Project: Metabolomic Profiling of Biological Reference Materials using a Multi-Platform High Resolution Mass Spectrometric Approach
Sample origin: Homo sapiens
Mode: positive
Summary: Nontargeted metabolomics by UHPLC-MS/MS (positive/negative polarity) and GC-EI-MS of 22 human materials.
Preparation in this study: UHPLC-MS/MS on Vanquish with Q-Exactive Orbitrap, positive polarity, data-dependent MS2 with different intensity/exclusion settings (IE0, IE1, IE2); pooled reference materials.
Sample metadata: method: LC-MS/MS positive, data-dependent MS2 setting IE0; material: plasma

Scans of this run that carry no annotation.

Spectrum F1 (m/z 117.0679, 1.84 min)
   ProductMz    intensity
      71.068         1000
      70.065          272

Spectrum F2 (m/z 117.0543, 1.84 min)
   ProductMz    intensity
      71.068         1000
      70.065          275

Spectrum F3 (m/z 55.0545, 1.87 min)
   ProductMz    intensity
      55.054         1000
      53.039          350
      53.002          131

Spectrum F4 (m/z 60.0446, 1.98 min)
   ProductMz    intensity
      60.045         1000
      60.053          450
      60.081          290

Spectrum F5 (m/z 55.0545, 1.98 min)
   ProductMz    intensity
      55.054         1000
      53.039          316
      53.002          141
      51.023           20

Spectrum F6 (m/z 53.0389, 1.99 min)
   ProductMz    intensity
      53.039         1000
      51.023           51
      50.015           30

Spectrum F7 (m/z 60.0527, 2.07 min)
   ProductMz    intensity
      60.045         1000
      60.053          452
      60.081          297

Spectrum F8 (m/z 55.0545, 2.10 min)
   ProductMz    intensity
      55.055         1000
      53.039          326
      53.003          126
      51.023           12

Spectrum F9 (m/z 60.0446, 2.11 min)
   ProductMz    intensity
      60.045         1000
      54.006            6

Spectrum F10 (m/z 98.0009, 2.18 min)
   ProductMz    intensity
      53.992         1000
      98.001          723
      54.989          244
      70.065          161
      72.937          115
      56.942           84
      90.948           54
      80.974           43
      54.998           43

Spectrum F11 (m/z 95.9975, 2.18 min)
   ProductMz    intensity
      51.995         1000
      95.998          608
      52.992          302
      78.978           62
      53.001           43

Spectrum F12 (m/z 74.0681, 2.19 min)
   ProductMz    intensity
      56.058         1000
      56.050          672
      74.068          270
      57.034          246
      57.045           77
      54.042           38

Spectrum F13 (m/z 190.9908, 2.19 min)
   ProductMz    intensity
     172.954         1000
      95.001          733
      96.998          670
      59.024          629
     170.965          581
      76.928          549
     135.117          288
     149.013          248
     121.090          243
      56.078          177

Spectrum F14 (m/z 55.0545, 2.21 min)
   ProductMz    intensity
      55.055         1000
      53.039          327
      53.003          130

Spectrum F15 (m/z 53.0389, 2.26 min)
   ProductMz    intensity
      53.039         1000
      51.023           56
      50.015           25

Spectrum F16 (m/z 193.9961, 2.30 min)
   ProductMz    intensity
     175.986         1000
      76.990          646
     132.980          107
     193.996           37

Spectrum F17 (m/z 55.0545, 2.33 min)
   ProductMz    intensity
      55.055         1000
      53.039          393
      53.003          141

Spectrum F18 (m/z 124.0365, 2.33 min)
   ProductMz    intensity
     124.039         1000
      96.044          134
      83.060           62
      64.927           53

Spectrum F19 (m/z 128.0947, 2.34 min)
   ProductMz    intensity
      86.079         1000
     111.075          571
      85.076          451
      86.073          171
     111.068           98
      69.053           88
      68.050           48
     105.003           44
     110.071           43
     100.024           41

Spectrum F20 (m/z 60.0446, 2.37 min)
   ProductMz    intensity
      60.053         1000
      60.045          924
      60.081          534
      59.930            8

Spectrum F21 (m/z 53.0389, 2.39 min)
   ProductMz    intensity
      53.039         1000
      51.023           62
      50.015           28

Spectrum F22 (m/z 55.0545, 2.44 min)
   ProductMz    intensity
      55.055         1000
      53.039          329
      53.003          136
      51.023           17

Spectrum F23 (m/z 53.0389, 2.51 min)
   ProductMz    intensity
      53.039         1000
      51.023           75
      50.015           22

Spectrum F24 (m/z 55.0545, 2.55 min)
   ProductMz    intensity
      55.054         1000
      53.039          315
      53.002          135
      51.023           10

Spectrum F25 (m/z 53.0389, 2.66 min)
   ProductMz    intensity
      53.039         1000
      51.023           78
      50.015           25

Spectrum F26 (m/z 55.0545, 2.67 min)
   ProductMz    intensity
      55.055         1000
      53.039          339
      53.003          153

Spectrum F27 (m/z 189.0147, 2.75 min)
   ProductMz    intensity
     112.048         1000
     189.015          400
      83.021          113
      95.021           60

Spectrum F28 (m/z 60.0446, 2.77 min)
   ProductMz    intensity
      60.045         1000
      60.053          555
      60.081          552

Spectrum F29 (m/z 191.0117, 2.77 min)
   ProductMz    intensity
     112.048         1000
     191.012          359
      83.021          120
     167.978           40

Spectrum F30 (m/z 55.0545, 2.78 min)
   ProductMz    intensity
      55.055         1000
      53.039          348
      53.003          139

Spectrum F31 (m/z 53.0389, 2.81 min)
   ProductMz    intensity
      53.039         1000
      51.023           81
      50.015           20

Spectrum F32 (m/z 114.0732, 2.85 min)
   ProductMz    intensity
      72.937         1000
      90.948          660
      91.057          285
     108.958          172
      73.047           68
      72.081           60

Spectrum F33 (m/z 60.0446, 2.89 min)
   ProductMz    intensity
      60.045         1000
      60.081          553
      60.053          489

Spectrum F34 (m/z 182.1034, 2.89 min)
   ProductMz    intensity
     139.982         1000
     116.966          561
     156.998          187
     159.013           79

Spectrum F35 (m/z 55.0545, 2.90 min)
   ProductMz    intensity
      55.055         1000
      53.039          369
      53.003          155

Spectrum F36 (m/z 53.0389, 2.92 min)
   ProductMz    intensity
      53.039         1000
      51.023           84
      50.016           24

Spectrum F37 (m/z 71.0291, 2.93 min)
   ProductMz    intensity
      54.034         1000
      59.521          822
      71.029          626
      68.526          473
      58.998          140
      55.935           71
      53.039           55
      56.965           53
      53.003           50
      61.138           47

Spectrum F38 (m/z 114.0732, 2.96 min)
   ProductMz    intensity
      72.937         1000
      90.948          651
      91.057          300
     108.958          170
      73.047           74
      72.081           68

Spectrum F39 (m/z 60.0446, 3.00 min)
   ProductMz    intensity
      60.045         1000
      60.053          461
      60.081          431
      59.990            6

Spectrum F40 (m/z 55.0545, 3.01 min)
   ProductMz    intensity
      55.055         1000
      53.039          373
      53.003          151
      51.023           13

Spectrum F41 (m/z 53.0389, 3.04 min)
   ProductMz    intensity
      53.039         1000
      51.023           79
      50.015           21

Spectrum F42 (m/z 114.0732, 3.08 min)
   ProductMz    intensity
      72.937         1000
      90.948          632
      91.057          346
     108.958          164
      72.081           77
      73.047           76
      86.060           44
      86.071           36

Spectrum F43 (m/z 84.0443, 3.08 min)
   ProductMz    intensity
      84.044         1000
      56.050          409

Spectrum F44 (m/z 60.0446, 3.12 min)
   ProductMz    intensity
      60.045         1000
      54.006            7

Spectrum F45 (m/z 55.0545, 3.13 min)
   ProductMz    intensity
      55.055         1000
      53.039          370
      53.002          158
      51.023           19

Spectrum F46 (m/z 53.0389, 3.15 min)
   ProductMz    intensity
      53.039         1000
      51.023           86
      50.015           27

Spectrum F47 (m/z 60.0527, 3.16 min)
   ProductMz    intensity
      60.053         1000
      54.006           14

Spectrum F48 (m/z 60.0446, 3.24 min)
   ProductMz    intensity
      60.045         1000
      60.053          570
      60.081          471

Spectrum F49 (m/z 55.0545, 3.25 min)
   ProductMz    intensity
      55.055         1000
      53.039          366
      53.003          142
      51.023           12

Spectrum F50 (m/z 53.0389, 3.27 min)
   ProductMz    intensity
      53.039         1000
      51.023           72
      50.015           24

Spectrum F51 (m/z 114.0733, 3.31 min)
   ProductMz    intensity
      72.937         1000
      90.948          630
      91.057          346
     108.958          165
      73.047           81
      72.081           70
      86.060           50
